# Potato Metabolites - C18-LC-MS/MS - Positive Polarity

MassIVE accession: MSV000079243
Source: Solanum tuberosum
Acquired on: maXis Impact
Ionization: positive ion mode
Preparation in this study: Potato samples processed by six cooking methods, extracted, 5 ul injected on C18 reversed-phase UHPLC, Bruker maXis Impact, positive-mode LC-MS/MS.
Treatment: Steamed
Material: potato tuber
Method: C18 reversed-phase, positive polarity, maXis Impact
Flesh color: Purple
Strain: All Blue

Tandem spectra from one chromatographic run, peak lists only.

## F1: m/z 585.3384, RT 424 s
m/z = 87.105, 99.050, 102.092, 111.986, 114.093, 115.038, 123.115, 125.033, 129.102, 159.069, 170.118, 176.091, 202.109, 203.136, 211.137, 216.121, 217.129, 242.138, 324.213, 325.245, 371.215, 372.217, 409.149, 409.180, 416.234, 500.277, 558.011, 585.339
Abund = 49, 44, 40, 49, 45, 95, 125, 40, 78, 106, 45, 55, 106, 62, 42, 1000, 166, 103, 74, 43, 137, 89, 59, 42, 49, 44, 42, 302

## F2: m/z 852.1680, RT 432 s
m/z = 86.097, 104.887, 108.053, 114.034, 120.086, 136.080, 143.119, 144.087, 169.131, 187.152, 194.022, 201.122, 217.138, 233.165, 255.112, 263.137, 265.130, 268.094, 401.052, 453.196, 575.858, 604.378, 644.028, 745.627, 797.919, 801.500, 816.578, 850.347
Abund = 579, 484, 476, 397, 706, 532, 524, 405, 571, 1000, 476, 460, 968, 516, 429, 579, 429, 405, 429, 405, 413, 405, 421, 413, 413, 540, 556, 476

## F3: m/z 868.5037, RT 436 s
m/z = 126.092, 129.088, 171.119, 185.049, 199.109, 202.106, 217.154, 231.093, 237.126, 244.077, 245.086, 266.124, 274.118, 285.176, 307.210, 345.144, 397.060, 475.925, 605.845, 606.364, 636.112, 648.925, 730.227, 780.113, 816.209, 859.981, 865.957, 868.501
Abund = 134, 108, 104, 88, 88, 145, 104, 90, 151, 110, 114, 92, 96, 100, 143, 90, 102, 114, 92, 92, 110, 88, 108, 94, 106, 128, 98, 1000

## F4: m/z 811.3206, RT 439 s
m/z = 106.073, 120.114, 156.082, 185.147, 197.125, 217.090, 218.145, 260.132, 400.236, 409.161, 410.167, 411.176, 413.394, 424.111, 425.136, 425.233, 426.140, 427.137, 428.139, 428.889, 446.738, 654.406, 749.084, 758.911
Abund = 15, 12, 11, 12, 11, 11, 10, 10, 12, 172, 59, 15, 11, 14, 1000, 14, 308, 140, 16, 13, 13, 11, 16, 11

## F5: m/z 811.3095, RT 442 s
m/z = 86.093, 87.053, 120.079, 129.100, 133.095, 162.049, 211.125, 213.112, 235.139, 289.951, 317.184, 372.138, 409.165, 410.187, 423.145, 425.135, 426.138, 427.139, 428.144, 434.982, 454.780, 498.038, 506.281, 646.323, 673.779, 678.536, 727.404, 730.324
Abund = 76, 54, 69, 53, 59, 54, 62, 55, 113, 74, 54, 55, 161, 64, 54, 1000, 272, 145, 101, 56, 68, 53, 62, 76, 65, 56, 60, 54

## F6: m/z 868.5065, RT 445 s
m/z = 120.084, 124.940, 164.964, 167.029, 319.145, 325.141, 340.113, 344.126, 409.160, 439.848, 464.928, 470.199, 471.170, 491.166, 507.795, 580.237, 590.976, 608.020, 626.286, 678.334, 683.418, 722.051, 740.461, 828.393, 839.406, 846.443, 866.457, 868.494
Abund = 109, 88, 112, 96, 105, 109, 92, 123, 166, 96, 116, 98, 103, 94, 103, 92, 103, 129, 105, 94, 114, 90, 98, 123, 114, 101, 123, 1000

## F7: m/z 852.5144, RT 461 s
m/z = 86.095, 97.082, 114.058, 116.069, 120.081, 124.039, 129.099, 136.077, 137.076, 143.115, 157.094, 187.133, 200.186, 237.123, 254.120, 285.146, 287.144, 393.120, 496.748, 507.947, 550.231, 555.789, 557.447, 621.896, 644.004, 774.199, 800.713, 852.510
Abund = 119, 96, 80, 167, 118, 86, 81, 126, 67, 67, 89, 70, 78, 127, 76, 68, 78, 67, 86, 97, 81, 75, 67, 80, 132, 83, 70, 1000

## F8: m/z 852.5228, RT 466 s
m/z = 86.099, 100.072, 115.053, 116.071, 120.081, 129.097, 142.030, 142.068, 169.093, 175.014, 185.171, 187.141, 194.138, 199.108, 233.077, 256.145, 287.141, 299.125, 356.214, 388.196, 409.188, 410.198, 455.018, 509.212, 518.207, 721.374, 752.183, 816.533
Abund = 554, 643, 594, 653, 901, 584, 445, 445, 604, 515, 584, 445, 495, 544, 554, 534, 693, 485, 475, 455, 1000, 485, 554, 564, 445, 623, 475, 495

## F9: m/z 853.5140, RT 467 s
m/z = 86.097, 98.024, 103.058, 116.068, 121.079, 129.097, 130.086, 153.071, 157.098, 169.106, 187.141, 245.169, 252.085, 290.957, 353.005, 387.213, 404.212, 475.925, 621.816, 676.885, 756.394, 771.850, 783.305, 800.561, 802.098, 846.959, 848.551, 853.510
Abund = 196, 150, 171, 455, 178, 157, 157, 178, 154, 213, 171, 168, 171, 157, 157, 157, 171, 217, 255, 185, 164, 171, 196, 227, 175, 154, 164, 1000

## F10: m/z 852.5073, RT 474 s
m/z = 84.078, 116.071, 116.092, 120.092, 129.059, 130.111, 132.030, 142.134, 157.037, 187.142, 219.154, 234.089, 237.117, 255.107, 261.166, 278.142, 356.151, 370.166, 428.858, 438.192, 438.252, 744.633, 769.001, 800.352, 808.089, 846.738, 850.453, 852.508
Abund = 79, 84, 79, 97, 74, 84, 79, 110, 74, 92, 74, 77, 110, 76, 89, 76, 76, 94, 92, 84, 86, 76, 86, 79, 77, 118, 79, 1000

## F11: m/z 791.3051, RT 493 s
m/z = 87.057, 93.047, 101.109, 162.048, 197.103, 202.078, 217.140, 223.087, 226.162, 288.862, 318.013, 381.902, 387.205, 399.179, 407.146, 408.146, 411.339, 442.311, 461.812, 469.092, 491.951, 507.262, 537.028, 628.966, 703.889, 731.351, 781.313, 789.413
Abund = 102, 148, 113, 120, 92, 97, 92, 139, 115, 109, 106, 90, 113, 90, 1000, 457, 102, 90, 97, 95, 95, 120, 90, 109, 92, 92, 113, 109

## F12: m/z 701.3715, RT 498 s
m/z = 97.105, 111.053, 147.115, 156.957, 174.091, 177.098, 184.066, 185.086, 207.106, 247.231, 264.243, 270.970, 315.172, 330.263, 409.140, 428.973, 437.008, 444.279, 452.863, 461.205, 539.314, 539.385, 540.317, 541.323, 542.409, 566.993, 607.309, 701.370
Abund = 71, 37, 39, 57, 41, 37, 40, 41, 60, 39, 48, 37, 36, 38, 45, 47, 41, 37, 40, 39, 99, 36, 52, 36, 46, 39, 38, 1000

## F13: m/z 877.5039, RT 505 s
m/z = 87.053, 104.109, 160.019, 177.100, 227.114, 234.116, 286.174, 311.168, 349.201, 394.449, 479.711, 491.069, 503.208, 518.252, 538.231, 542.321, 543.325, 544.982, 579.255, 634.223, 650.155, 671.031, 758.062, 781.908, 824.906, 859.287, 874.532, 877.505
Abund = 97, 168, 102, 80, 93, 80, 84, 82, 76, 89, 80, 86, 91, 78, 99, 175, 89, 80, 89, 76, 82, 76, 93, 84, 76, 97, 86, 1000

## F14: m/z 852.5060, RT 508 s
m/z = 104.110, 116.071, 120.076, 218.140, 229.060, 234.049, 244.201, 246.139, 250.112, 261.091, 286.285, 287.056, 356.987, 365.128, 373.146, 487.279, 487.841, 534.142, 573.031, 577.837, 583.368, 661.296, 717.682, 719.328, 755.426, 763.992, 845.934, 852.508
Abund = 117, 128, 94, 100, 100, 119, 98, 96, 113, 96, 102, 106, 89, 91, 104, 85, 85, 98, 102, 87, 87, 85, 100, 89, 117, 87, 96, 1000

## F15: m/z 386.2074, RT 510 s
m/z = 83.051, 119.055, 119.079, 129.071, 130.070, 132.987, 148.114, 170.918, 171.025, 173.070, 175.015, 176.018, 185.005, 187.024, 193.045, 199.020, 204.126, 221.936, 227.045, 227.111, 241.122, 243.078, 257.058, 258.053, 307.835, 313.121, 315.126, 369.184
Abund = 116, 69, 63, 94, 64, 72, 66, 76, 61, 93, 331, 85, 81, 58, 91, 85, 67, 73, 257, 73, 70, 72, 504, 131, 70, 1000, 63, 93

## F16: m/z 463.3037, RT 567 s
m/z = 101.101, 111.043, 113.064, 122.074, 127.040, 129.099, 142.057, 156.072, 171.069, 172.069, 173.054, 186.095, 199.094, 200.101, 219.075, 220.018, 222.992, 226.994, 242.972, 253.286, 255.134, 278.919, 286.939, 341.262, 355.948, 357.052, 359.238, 463.304
Abund = 39, 34, 52, 48, 60, 40, 38, 83, 69, 38, 35, 59, 63, 39, 33, 33, 65, 40, 36, 45, 43, 45, 33, 43, 35, 36, 43, 1000

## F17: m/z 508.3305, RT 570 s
m/z = 106.075, 113.053, 137.067, 140.072, 142.061, 152.096, 155.063, 156.074, 164.920, 172.067, 182.996, 183.096, 198.039, 218.075, 243.125, 255.099, 259.116, 261.950, 262.050, 262.111, 286.194, 291.948, 382.184, 421.221, 463.273, 499.401, 500.224, 508.334
Abund = 52, 144, 49, 46, 50, 67, 77, 53, 50, 53, 71, 50, 55, 53, 81, 61, 66, 46, 53, 49, 48, 46, 67, 96, 69, 54, 88, 1000

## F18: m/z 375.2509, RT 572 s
m/z = 101.959, 113.066, 171.077, 172.970, 177.021, 179.093, 185.090, 194.074, 199.106, 206.077, 211.094, 213.126, 218.989, 239.123, 239.160, 249.108, 250.117, 260.145, 278.135, 331.094, 366.148, 375.250
Abund = 34, 55, 58, 38, 53, 40, 35, 43, 61, 45, 35, 34, 58, 41, 41, 102, 51, 63, 38, 45, 46, 1000

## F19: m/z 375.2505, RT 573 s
m/z = 118.985, 145.072, 156.089, 164.935, 169.989, 171.074, 172.080, 175.121, 180.050, 188.167, 237.079, 241.082, 249.109, 249.993, 260.925, 268.126, 285.163, 337.212, 375.251
Abund = 52, 58, 52, 51, 84, 64, 60, 58, 49, 60, 46, 80, 87, 55, 70, 47, 47, 58, 1000

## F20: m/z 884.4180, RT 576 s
m/z = 91.048, 97.027, 124.044, 126.049, 141.058, 144.065, 162.078, 164.924, 170.176, 185.053, 204.086, 261.031, 271.104, 272.278, 290.124, 298.273, 306.125, 309.284, 324.132, 486.178, 487.181, 552.498, 553.500, 554.509, 583.013, 598.134, 618.220, 760.204
Abund = 133, 100, 101, 80, 84, 135, 557, 89, 80, 93, 123, 151, 80, 98, 82, 247, 101, 85, 676, 359, 244, 1000, 612, 155, 82, 196, 87, 215

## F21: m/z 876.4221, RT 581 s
m/z = 85.028, 115.041, 126.055, 127.039, 144.063, 162.074, 163.072, 164.097, 228.191, 251.243, 261.040, 280.278, 288.108, 291.921, 298.274, 298.343, 324.125, 348.140, 438.156, 486.179, 487.193, 508.911, 536.501, 537.507, 598.139, 618.233, 760.183, 761.183
Abund = 116, 169, 95, 99, 152, 315, 169, 93, 108, 104, 120, 112, 116, 102, 247, 95, 334, 93, 108, 205, 110, 95, 1000, 368, 142, 95, 146, 97

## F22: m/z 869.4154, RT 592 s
m/z = 85.028, 127.090, 129.097, 133.049, 145.022, 147.050, 162.075, 177.212, 187.058, 199.065, 261.036, 262.249, 272.259, 288.109, 298.270, 324.129, 325.125, 366.147, 374.140, 456.189, 486.178, 534.510, 552.500, 553.505, 553.573, 618.233, 761.197, 809.701
Abund = 141, 136, 124, 216, 138, 143, 371, 119, 153, 121, 221, 175, 138, 117, 279, 573, 146, 148, 131, 114, 328, 163, 1000, 587, 129, 143, 124, 117

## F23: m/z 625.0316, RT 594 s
m/z = 125.995, 186.965, 247.934, 269.940, 289.943, 290.927, 291.938, 311.946, 331.956, 351.960, 353.960, 354.941, 393.968, 395.966, 413.977, 414.979, 415.972, 455.983, 457.988, 475.993, 477.988, 478.990, 540.005, 541.009, 558.017, 559.020, 622.029, 623.031
Abund = 16, 14, 17, 22, 16, 16, 14, 21, 27, 17, 19, 20, 49, 16, 27, 16, 29, 36, 18, 43, 66, 22, 210, 56, 45, 18, 1000, 442

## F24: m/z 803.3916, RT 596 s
m/z = 98.985, 114.051, 115.038, 126.052, 127.041, 127.074, 162.075, 162.126, 163.079, 165.089, 204.091, 261.036, 276.130, 280.261, 288.117, 298.276, 306.130, 324.128, 325.141, 486.183, 487.178, 534.485, 552.499, 552.631, 553.503, 555.503, 760.203, 800.487
Abund = 117, 76, 79, 85, 107, 73, 401, 80, 124, 91, 97, 254, 77, 194, 95, 213, 79, 399, 107, 301, 83, 83, 1000, 113, 395, 73, 239, 85

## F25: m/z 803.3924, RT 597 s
m/z = 109.030, 126.057, 162.077, 163.058, 163.080, 180.066, 228.086, 261.037, 262.251, 263.237, 276.102, 280.259, 281.267, 288.108, 294.120, 298.271, 306.123, 324.127, 325.128, 328.329, 486.183, 487.195, 500.179, 534.490, 552.501, 553.499, 598.156, 760.192
Abund = 79, 94, 695, 81, 178, 81, 110, 250, 98, 96, 105, 94, 123, 163, 104, 189, 163, 549, 148, 84, 520, 113, 102, 104, 1000, 376, 120, 212

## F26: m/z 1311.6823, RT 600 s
m/z = 80.948, 144.063, 162.074, 181.070, 261.036, 263.241, 298.276, 306.116, 324.131, 325.130, 437.076, 534.490, 546.839, 552.498, 553.500, 554.506, 555.505, 598.135, 599.132, 600.141, 714.560, 743.261, 760.184, 761.196, 1149.628, 1150.637, 1151.648, 1311.684
Abund = 24, 21, 156, 25, 257, 21, 39, 46, 49, 23, 30, 29, 23, 1000, 421, 49, 26, 250, 58, 25, 21, 22, 84, 33, 228, 96, 75, 167

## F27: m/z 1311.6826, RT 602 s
m/z = 82.041, 84.046, 162.073, 168.071, 261.036, 262.256, 288.108, 289.112, 296.265, 298.267, 307.120, 314.259, 325.162, 437.070, 552.498, 552.738, 553.503, 554.515, 598.133, 599.137, 676.290, 760.181, 1149.642, 1150.643, 1151.613, 1151.686, 1236.246, 1311.670
Abund = 86, 70, 194, 54, 320, 124, 51, 53, 67, 66, 61, 97, 65, 61, 1000, 55, 358, 211, 317, 74, 99, 143, 134, 85, 100, 54, 57, 276

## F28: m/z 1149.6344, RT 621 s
m/z = 138.054, 162.075, 163.079, 196.908, 250.770, 261.036, 280.269, 298.277, 339.135, 365.099, 398.087, 437.070, 438.077, 552.497, 552.883, 553.262, 553.501, 553.608, 554.509, 557.437, 598.134, 599.152, 667.508, 713.321, 859.294, 882.885, 888.637, 1149.618
Abund = 52, 216, 69, 54, 51, 112, 84, 76, 69, 50, 55, 98, 55, 1000, 83, 54, 589, 52, 125, 50, 131, 69, 61, 70, 72, 55, 62, 375

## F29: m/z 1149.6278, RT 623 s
m/z = 109.024, 144.062, 162.076, 163.057, 163.080, 245.226, 261.036, 262.040, 262.251, 263.236, 272.260, 280.263, 298.273, 299.270, 314.268, 338.103, 437.071, 534.489, 535.502, 552.499, 553.502, 553.599, 554.504, 555.510, 598.137, 599.144, 812.532, 1149.625
Abund = 11, 13, 121, 12, 16, 10, 190, 13, 14, 19, 14, 31, 26, 15, 16, 17, 19, 25, 15, 1000, 357, 12, 81, 20, 171, 32, 13, 185

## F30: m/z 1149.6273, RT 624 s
m/z = 162.075, 163.080, 261.037, 262.040, 262.255, 280.264, 298.277, 299.278, 338.109, 437.068, 534.486, 535.490, 552.499, 553.501, 554.505, 555.509, 598.138, 599.138, 600.148, 989.575, 1149.627
Abund = 149, 12, 166, 15, 14, 28, 43, 10, 11, 17, 26, 15, 1000, 356, 97, 19, 141, 31, 19, 11, 159

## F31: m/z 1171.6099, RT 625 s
m/z = 261.037, 283.019, 286.141, 324.149, 326.279, 349.978, 360.089, 361.140, 365.094, 402.982, 459.052, 460.049, 461.066, 467.195, 481.965, 552.494, 553.491, 603.137, 620.118, 620.255, 621.128, 622.131, 625.585, 642.118, 802.661, 835.488, 1011.528, 1171.610
Abund = 79, 75, 98, 85, 81, 83, 96, 90, 109, 92, 733, 152, 83, 81, 100, 122, 92, 83, 1000, 77, 344, 203, 96, 83, 81, 77, 132, 618

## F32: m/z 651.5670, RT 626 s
m/z = 95.085, 107.081, 111.118, 115.086, 115.115, 116.072, 121.103, 141.063, 149.134, 159.074, 161.135, 178.161, 237.222, 262.250, 305.291, 333.287, 334.294, 351.302, 352.295, 369.311, 377.314, 378.308, 387.319, 395.333, 397.336, 413.329, 552.528, 651.569
Abund = 246, 168, 112, 1000, 117, 372, 104, 112, 160, 197, 171, 106, 138, 121, 125, 300, 147, 568, 268, 441, 501, 186, 199, 242, 147, 156, 110, 605

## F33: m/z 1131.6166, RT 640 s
m/z = 98.075, 135.119, 162.076, 163.078, 212.208, 261.039, 262.038, 262.251, 263.253, 296.254, 451.027, 516.478, 517.478, 518.485, 532.751, 534.487, 535.492, 536.488, 598.144, 599.135, 600.157, 776.469, 776.524, 893.807, 952.536, 953.543, 954.537, 1131.626
Abund = 48, 48, 181, 72, 48, 257, 51, 340, 65, 68, 50, 419, 303, 67, 61, 1000, 474, 93, 305, 89, 55, 46, 49, 47, 120, 98, 56, 269

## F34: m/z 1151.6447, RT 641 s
m/z = 109.101, 162.075, 163.055, 163.079, 163.086, 261.038, 282.285, 300.292, 314.269, 338.112, 437.077, 438.077, 459.048, 537.496, 552.497, 553.529, 554.513, 555.516, 555.598, 556.514, 557.526, 597.953, 598.133, 599.137, 602.112, 620.122, 1024.273, 1151.652
Abund = 27, 188, 28, 36, 33, 174, 59, 52, 35, 24, 36, 24, 28, 31, 73, 27, 1000, 382, 29, 83, 34, 24, 162, 61, 25, 44, 27, 236

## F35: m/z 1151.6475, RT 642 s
m/z = 127.042, 162.030, 162.076, 163.074, 164.081, 206.054, 252.271, 261.035, 282.282, 300.293, 301.291, 314.263, 328.295, 338.118, 459.057, 536.501, 537.492, 552.498, 554.512, 554.613, 555.517, 556.523, 598.138, 599.137, 600.153, 620.128, 715.718, 1151.642
Abund = 29, 19, 203, 40, 28, 19, 21, 188, 52, 35, 25, 21, 24, 23, 24, 26, 22, 31, 1000, 20, 410, 60, 168, 30, 38, 42, 20, 220

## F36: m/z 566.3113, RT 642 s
m/z = 94.067, 95.082, 98.060, 102.057, 109.028, 115.045, 126.052, 134.094, 136.040, 162.074, 184.895, 214.010, 248.997, 261.038, 262.252, 263.256, 264.256, 264.777, 276.255, 282.275, 291.249, 301.808, 310.308, 311.333, 368.367, 498.474, 516.478, 517.475
Abund = 264, 131, 68, 114, 66, 70, 72, 91, 93, 252, 78, 68, 83, 161, 1000, 182, 76, 70, 74, 182, 66, 68, 68, 106, 68, 87, 161, 106

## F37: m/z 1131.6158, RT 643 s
m/z = 96.042, 97.101, 123.113, 162.078, 196.110, 245.228, 261.039, 262.043, 262.253, 263.259, 272.257, 279.241, 338.092, 516.476, 517.485, 518.486, 534.486, 535.483, 536.494, 583.186, 598.136, 599.144, 776.502, 777.518, 953.542, 955.187, 1074.055, 1131.617
Abund = 87, 81, 78, 267, 204, 86, 513, 81, 319, 81, 78, 68, 99, 475, 212, 62, 1000, 499, 203, 62, 238, 62, 162, 103, 161, 67, 64, 335

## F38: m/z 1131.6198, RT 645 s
m/z = 162.076, 163.078, 245.226, 261.036, 262.037, 262.254, 263.256, 272.260, 280.266, 296.258, 338.103, 350.302, 437.068, 516.477, 517.481, 518.482, 534.488, 535.490, 536.493, 537.496, 598.140, 599.142, 776.507, 777.515, 952.537, 953.551, 954.543, 1131.620
Abund = 294, 29, 55, 357, 37, 368, 59, 30, 17, 47, 23, 22, 33, 490, 230, 28, 1000, 424, 80, 20, 312, 65, 66, 22, 110, 66, 31, 236

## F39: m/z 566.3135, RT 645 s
m/z = 84.043, 92.058, 96.046, 96.079, 97.099, 109.029, 122.092, 126.052, 133.101, 144.064, 162.076, 219.214, 245.228, 246.223, 261.037, 262.253, 263.257, 272.256, 296.261, 350.306, 486.467, 498.465, 499.474, 516.475, 517.480, 518.487, 534.490, 535.496
Abund = 30, 34, 42, 29, 56, 28, 30, 39, 53, 108, 172, 28, 80, 27, 123, 1000, 199, 33, 56, 29, 31, 32, 34, 334, 91, 30, 36, 39

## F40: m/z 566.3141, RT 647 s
m/z = 81.039, 91.051, 93.070, 94.063, 95.087, 96.042, 98.059, 102.056, 109.029, 114.054, 119.084, 126.054, 144.065, 144.102, 162.077, 163.066, 245.227, 246.224, 261.035, 262.253, 263.258, 272.261, 296.263, 297.259, 306.295, 516.478, 517.485, 534.482
Abund = 29, 43, 26, 47, 37, 37, 36, 25, 31, 56, 48, 35, 60, 25, 156, 44, 70, 29, 159, 1000, 187, 28, 57, 26, 29, 221, 135, 67

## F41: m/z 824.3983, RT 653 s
m/z = 84.043, 104.076, 126.053, 127.036, 138.054, 139.058, 144.064, 163.062, 168.066, 169.066, 186.078, 203.085, 204.087, 205.089, 206.214, 237.232, 245.240, 261.038, 262.040, 262.252, 330.256, 366.137, 367.137, 552.497, 553.500, 554.491, 605.742, 802.198
Abund = 149, 127, 210, 176, 286, 105, 186, 108, 311, 117, 100, 108, 660, 340, 110, 95, 103, 188, 100, 166, 117, 105, 100, 1000, 369, 100, 115, 112

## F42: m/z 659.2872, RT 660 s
m/z = 162.140, 197.134, 305.262, 337.036, 339.099, 391.161, 392.171, 393.075, 394.083, 395.092, 413.087, 525.172, 526.175, 527.179, 581.242, 582.240, 583.248, 584.250, 585.259, 637.296, 638.309, 639.317, 640.309, 641.334, 646.127, 657.233, 657.493, 659.286
Abund = 11, 8, 8, 9, 8, 16, 10, 16, 12, 8, 8, 9, 9, 13, 15, 33, 56, 26, 9, 17, 34, 33, 18, 10, 8, 9, 9, 1000

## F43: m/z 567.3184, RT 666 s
m/z = 97.029, 99.040, 107.094, 109.031, 114.968, 121.101, 144.065, 145.055, 162.073, 198.231, 261.038, 262.255, 264.268, 265.162, 265.269, 266.277, 282.279, 284.046, 285.973, 287.973, 296.265, 309.329, 333.919, 500.482, 518.489, 519.478, 519.514, 536.499
Abund = 92, 68, 79, 70, 66, 93, 117, 65, 231, 73, 198, 130, 1000, 71, 532, 81, 156, 71, 73, 74, 123, 77, 74, 87, 276, 134, 139, 117

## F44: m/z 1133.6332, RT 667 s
m/z = 162.076, 194.820, 261.038, 262.038, 264.271, 265.270, 272.257, 296.264, 350.339, 437.075, 518.493, 519.498, 520.501, 532.498, 534.487, 536.185, 536.501, 537.504, 538.503, 540.521, 598.136, 599.141, 778.518, 779.537, 954.567, 955.557, 1131.651, 1133.630
Abund = 208, 39, 231, 41, 148, 76, 51, 58, 44, 39, 449, 197, 38, 51, 42, 54, 1000, 423, 93, 43, 253, 96, 79, 71, 101, 65, 53, 328

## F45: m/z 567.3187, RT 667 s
m/z = 84.043, 96.046, 97.028, 98.067, 109.024, 109.101, 116.069, 124.936, 125.131, 127.032, 144.066, 145.048, 162.075, 163.082, 247.245, 261.037, 264.268, 265.271, 265.722, 266.269, 282.273, 284.794, 296.253, 310.312, 488.481, 518.489, 519.501, 538.500
Abund = 57, 74, 50, 51, 52, 43, 54, 40, 43, 43, 79, 55, 166, 66, 46, 178, 1000, 294, 42, 77, 130, 40, 92, 58, 62, 295, 99, 45

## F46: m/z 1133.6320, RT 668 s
m/z = 162.076, 163.059, 261.037, 264.268, 265.269, 272.262, 277.267, 338.105, 437.068, 518.493, 518.673, 519.497, 520.493, 534.487, 536.001, 536.501, 537.512, 538.511, 539.498, 598.139, 599.147, 778.521, 779.506, 779.549, 954.557, 955.552, 1115.625, 1133.629
Abund = 352, 56, 466, 384, 62, 52, 68, 68, 102, 655, 50, 300, 92, 52, 53, 1000, 478, 91, 55, 333, 131, 142, 54, 53, 188, 109, 51, 260

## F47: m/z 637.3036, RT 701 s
m/z = 83.047, 96.042, 108.046, 120.083, 121.101, 132.101, 138.089, 142.946, 146.106, 147.115, 204.090, 234.125, 241.218, 243.177, 257.056, 290.883, 295.114, 362.899, 369.177, 396.403, 406.895, 449.156, 450.175, 476.694, 581.249, 582.244, 584.647, 637.302
Abund = 84, 92, 97, 64, 67, 55, 95, 85, 72, 72, 64, 60, 72, 55, 60, 59, 65, 67, 72, 60, 69, 162, 65, 60, 161, 114, 60, 1000

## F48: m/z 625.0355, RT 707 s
m/z = 125.992, 204.973, 227.926, 289.944, 290.926, 291.939, 329.961, 331.953, 333.945, 349.957, 351.962, 353.953, 373.966, 393.969, 413.979, 415.971, 455.986, 457.980, 475.989, 477.989, 478.990, 540.006, 541.011, 542.008, 558.016, 559.018, 622.029, 623.031
Abund = 18, 17, 17, 21, 15, 18, 23, 36, 24, 16, 17, 18, 25, 32, 26, 30, 24, 18, 44, 70, 15, 151, 28, 24, 60, 13, 1000, 480

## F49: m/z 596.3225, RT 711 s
m/z = 96.046, 97.023, 98.062, 100.078, 109.028, 113.060, 119.087, 121.101, 126.052, 127.040, 133.104, 138.053, 139.059, 144.066, 155.142, 168.066, 169.059, 186.074, 204.086, 242.245, 261.036, 262.252, 263.046, 298.275, 299.283, 534.486, 552.496, 553.500
Abund = 136, 95, 86, 89, 152, 87, 106, 99, 257, 91, 89, 1000, 123, 240, 86, 225, 95, 182, 340, 100, 143, 221, 87, 258, 110, 152, 565, 353

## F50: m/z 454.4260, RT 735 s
m/z = 83.051, 96.079, 121.103, 131.081, 138.125, 139.134, 151.048, 166.122, 167.103, 167.126, 168.135, 184.135, 188.135, 193.120, 268.301, 269.301, 270.314, 271.314, 272.316, 291.110, 311.298, 339.349, 352.368, 408.431, 409.419, 436.410, 437.423, 452.385
Abund = 73, 73, 125, 121, 613, 75, 97, 587, 77, 101, 75, 169, 88, 81, 264, 119, 1000, 409, 88, 83, 75, 75, 88, 316, 163, 165, 83, 86

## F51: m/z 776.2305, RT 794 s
m/z = 147.066, 167.053, 223.063, 225.047, 267.000, 268.978, 281.050, 282.055, 285.004, 297.076, 299.060, 300.057, 301.057, 301.091, 341.017, 355.072, 356.068, 357.065, 359.028, 360.030, 369.960, 371.103, 373.070, 373.097, 374.093, 429.091, 445.120, 505.105
Abund = 172, 113, 251, 162, 157, 249, 468, 109, 149, 132, 349, 175, 187, 117, 162, 1000, 289, 270, 306, 140, 108, 392, 102, 117, 130, 262, 136, 109

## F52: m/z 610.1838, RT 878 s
m/z = 149.045, 221.085, 222.085, 223.080, 225.038, 225.060, 239.095, 266.999, 267.986, 281.047, 282.056, 285.009, 299.059, 300.061, 303.007, 327.980, 341.031, 344.977, 355.070, 356.075, 357.066, 359.018, 400.988, 401.985, 415.039, 416.034, 420.996, 528.991
Abund = 151, 499, 151, 141, 146, 136, 439, 585, 104, 235, 149, 329, 624, 251, 146, 107, 115, 138, 1000, 227, 245, 138, 428, 120, 379, 162, 172, 107
